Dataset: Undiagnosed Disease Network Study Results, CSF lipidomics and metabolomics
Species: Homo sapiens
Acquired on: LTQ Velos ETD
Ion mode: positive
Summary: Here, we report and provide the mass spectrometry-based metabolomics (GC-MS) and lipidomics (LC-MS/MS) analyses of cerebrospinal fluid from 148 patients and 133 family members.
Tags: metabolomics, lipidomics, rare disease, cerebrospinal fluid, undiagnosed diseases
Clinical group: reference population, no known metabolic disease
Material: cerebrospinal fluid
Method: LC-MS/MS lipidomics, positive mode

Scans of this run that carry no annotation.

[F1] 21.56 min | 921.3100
469.413 <0.175> | 607.637 <0.085> | 697.095 <0.228> | 757.880 <0.294> |
759.694 <0.158> | 801.748 <0.320> | 833.170 <1.000> | 836.839 <0.252> |
838.647 <0.211> | 862.523 <0.152> | 864.115 <0.258> | 865.530 <0.054> |
873.932 <0.223> | 880.539 <0.061>

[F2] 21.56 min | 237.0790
104.135 <0.154> | 105.088 <0.012> | 136.954 <0.010> | 138.833 <0.021> |
177.090 <0.050> | 179.089 <0.040> | 195.036 <0.016> | 207.100 <0.011> |
209.225 <0.071> | 219.257 <0.133> | 223.084 <0.019> | 237.081 <1.000>

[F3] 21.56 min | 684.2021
149.045 <0.265> | 207.033 <0.103> | 221.085 <0.467> | 225.043 <0.249> |
239.095 <0.116> | 281.052 <0.195> | 285.010 <0.156> | 299.062 <0.101> |
341.018 <1.000> | 342.019 <0.137> | 355.071 <0.607> | 359.029 <0.596> |
400.985 <0.157> | 429.090 <0.363>

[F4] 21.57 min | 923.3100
761.060 <0.462> | 805.434 <0.198> | 819.212 <0.213> | 834.503 <0.284> |
835.122 <0.226> | 838.663 <1.000> | 839.366 <0.210> | 844.670 <0.226> |
857.992 <0.182> | 858.669 <0.959> | 862.648 <0.510> | 904.895 <0.183> |
905.914 <0.230> | 907.142 <0.387>

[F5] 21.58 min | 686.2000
149.045 <0.449> | 221.085 <0.694> | 225.043 <0.376> | 341.018 <0.955> |
342.019 <0.549> | 343.016 <1.000> | 355.070 <0.554> | 356.071 <0.341> |
357.068 <0.579> | 359.029 <0.573> | 360.029 <0.375> | 361.026 <0.613> |
429.089 <0.244> | 431.087 <0.479>

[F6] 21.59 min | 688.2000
149.045 <0.368> | 221.084 <0.415> | 223.080 <0.329> | 341.018 <0.347> |
342.018 <0.431> | 343.016 <1.000> | 344.016 <0.461> | 345.013 <0.362> |
356.071 <0.281> | 357.068 <0.617> | 358.068 <0.272> | 360.030 <0.268> |
361.026 <0.646> | 431.087 <0.303>

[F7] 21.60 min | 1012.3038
149.045 <0.292> | 221.084 <0.078> | 223.064 <0.110> | 225.043 <0.174> |
237.079 <0.838> | 266.999 <0.305> | 281.051 <0.517> | 285.010 <0.519> |
299.062 <0.285> | 341.018 <0.703> | 355.070 <1.000> | 359.028 <0.365> |
415.031 <0.078> | 429.089 <0.093>

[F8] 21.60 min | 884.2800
237.074 <0.037> | 238.075 <0.032> | 239.109 <0.053> | 833.549 <0.043> |
835.185 <1.000>

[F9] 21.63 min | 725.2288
164.142 <0.046> | 264.331 <0.069> | 311.348 <0.089> | 386.321 <0.048> |
544.512 <0.080> | 561.719 <0.042> | 584.052 <0.040> | 601.620 <0.046> |
665.735 <0.039> | 681.598 <1.000> | 682.625 <0.537> | 707.147 <0.067> |
707.786 <0.083> | 708.681 <0.111>

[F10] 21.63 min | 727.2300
387.192 <0.334> | 443.320 <0.288> | 568.149 <0.343> | 580.541 <0.352> |
600.647 <0.236> | 615.121 <0.265> | 639.949 <0.220> | 642.223 <0.231> |
670.452 <0.426> | 682.633 <0.610> | 683.518 <0.680> | 698.469 <0.416> |
709.855 <0.363> | 710.572 <1.000>

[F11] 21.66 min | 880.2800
163.060 <0.035> | 223.064 <0.034> | 237.079 <1.000> | 238.080 <0.233> |
239.076 <0.217> | 311.098 <0.052>

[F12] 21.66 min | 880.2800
237.062 <0.126> | 238.088 <0.037> | 239.070 <0.031> | 830.629 <0.175> |
831.251 <1.000>

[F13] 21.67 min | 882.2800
163.060 <0.053> | 237.079 <1.000> | 238.080 <0.413> | 239.076 <0.590> |
240.076 <0.092> | 241.073 <0.036> | 311.099 <0.037> | 312.099 <0.033>

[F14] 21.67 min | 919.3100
530.126 <0.035> | 757.020 <0.036> | 775.503 <0.080> | 801.622 <0.035> |
802.669 <0.038> | 831.141 <0.045> | 834.676 <0.913> | 835.288 <0.036> |
859.644 <0.048> | 860.724 <1.000> | 861.660 <0.539> | 862.571 <0.037> |
895.930 <0.077> | 901.285 <0.092>

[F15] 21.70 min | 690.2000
149.045 <0.358> | 221.084 <0.313> | 223.081 <0.406> | 343.016 <0.773> |
344.015 <0.634> | 345.014 <1.000> | 346.014 <0.305> | 357.068 <0.570> |
358.069 <0.434> | 359.065 <0.535> | 361.027 <0.538> | 362.027 <0.398> |
363.024 <0.646> | 433.085 <0.480>

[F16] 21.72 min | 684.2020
149.045 <0.231> | 207.032 <0.097> | 221.084 <0.415> | 225.043 <0.234> |
239.095 <0.108> | 266.999 <0.090> | 281.051 <0.174> | 285.010 <0.137> |
299.061 <0.101> | 341.018 <1.000> | 355.070 <0.615> | 359.028 <0.569> |
400.984 <0.157> | 429.089 <0.375>

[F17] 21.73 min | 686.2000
149.045 <0.438> | 221.084 <0.619> | 223.080 <0.241> | 225.043 <0.345> |
341.018 <0.933> | 342.018 <0.500> | 343.016 <1.000> | 355.070 <0.500> |
356.071 <0.300> | 357.068 <0.614> | 359.028 <0.606> | 360.028 <0.294> |
361.026 <0.637> | 431.086 <0.442>

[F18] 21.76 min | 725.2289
126.846 <0.031> | 135.976 <0.033> | 146.982 <1.000> | 164.007 <0.053> |
164.913 <0.032> | 171.100 <0.031> | 173.915 <0.031> | 184.069 <0.046> |
239.236 <0.034> | 279.268 <0.038> | 579.535 <0.413> | 601.516 <0.290> |
681.479 <0.083> | 682.477 <0.048>

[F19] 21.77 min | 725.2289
579.546 <0.105> | 601.504 <1.000> | 681.635 <0.101> | 707.595 <0.056>

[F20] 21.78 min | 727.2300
146.982 <1.000> | 184.069 <0.116> | 218.815 <0.093> | 320.340 <0.099> |
556.408 <0.109> | 580.539 <0.305> | 602.514 <0.240> | 604.528 <0.104> |
652.568 <0.098> | 710.489 <0.156>

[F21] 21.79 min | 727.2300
453.316 <0.034> | 580.656 <0.099> | 581.536 <0.067> | 601.565 <0.154> |
602.530 <1.000> | 603.608 <0.265> | 683.579 <0.181> | 684.541 <0.046> |
698.541 <0.050> | 708.665 <0.033> | 709.548 <0.056> | 710.605 <0.139>

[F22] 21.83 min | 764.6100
184.073 <1.000> | 185.077 <0.245> | 186.078 <0.096>

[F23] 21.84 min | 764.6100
184.023 <1.000> | 185.023 <0.246> | 186.026 <0.081>

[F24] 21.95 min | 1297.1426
1175.017 <0.155> | 1249.087 <0.180> | 1263.035 <1.000> | 1265.064 <0.134> |
1281.153 <0.043>

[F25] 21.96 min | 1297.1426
1174.016 <0.165> | 1248.086 <0.279> | 1261.364 <0.195> | 1262.048 <1.000> |
1263.144 <0.038> | 1264.040 <0.185> | 1280.026 <0.078>

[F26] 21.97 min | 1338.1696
722.523 <0.280> | 810.628 <1.000> | 1162.817 <0.363> | 1250.030 <0.459> |
1251.115 <0.629> | 1254.375 <0.327> | 1268.170 <0.750> | 1275.518 <0.393> |
1280.907 <0.376> | 1287.148 <0.416> | 1307.085 <0.486> | 1320.449 <0.785> |
1321.138 <0.392> | 1321.896 <0.358>

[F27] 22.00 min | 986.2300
810.695 <0.089> | 847.173 <0.167> | 861.122 <0.315> | 862.333 <0.039> |
863.249 <0.149> | 877.274 <0.089> | 878.240 <0.150> | 879.156 <1.000> |
928.669 <0.047> | 951.163 <0.035> | 969.145 <0.038>

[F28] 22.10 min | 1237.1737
1027.137 <0.059> | 1100.120 <0.061> | 1101.137 <0.335> | 1114.291 <0.051> |
1115.206 <0.182> | 1131.065 <0.048> | 1188.552 <0.213> | 1189.160 <1.000> |
1202.547 <0.151> | 1203.188 <0.639> | 1204.969 <0.331> | 1221.043 <0.198>

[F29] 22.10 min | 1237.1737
1026.139 <0.053> | 1099.218 <0.044> | 1100.090 <0.314> | 1114.113 <0.200> |
1130.149 <0.033> | 1188.061 <1.000> | 1188.703 <0.035> | 1202.132 <0.606> |
1203.541 <0.055> | 1204.242 <0.262> | 1220.047 <0.188>

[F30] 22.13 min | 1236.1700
1025.087 <0.055> | 1099.043 <0.346> | 1113.099 <0.241> | 1129.099 <0.053> |
1187.091 <1.000> | 1201.049 <0.612> | 1202.138 <0.037> | 1203.094 <0.285> |
1204.063 <0.031> | 1218.980 <0.196>
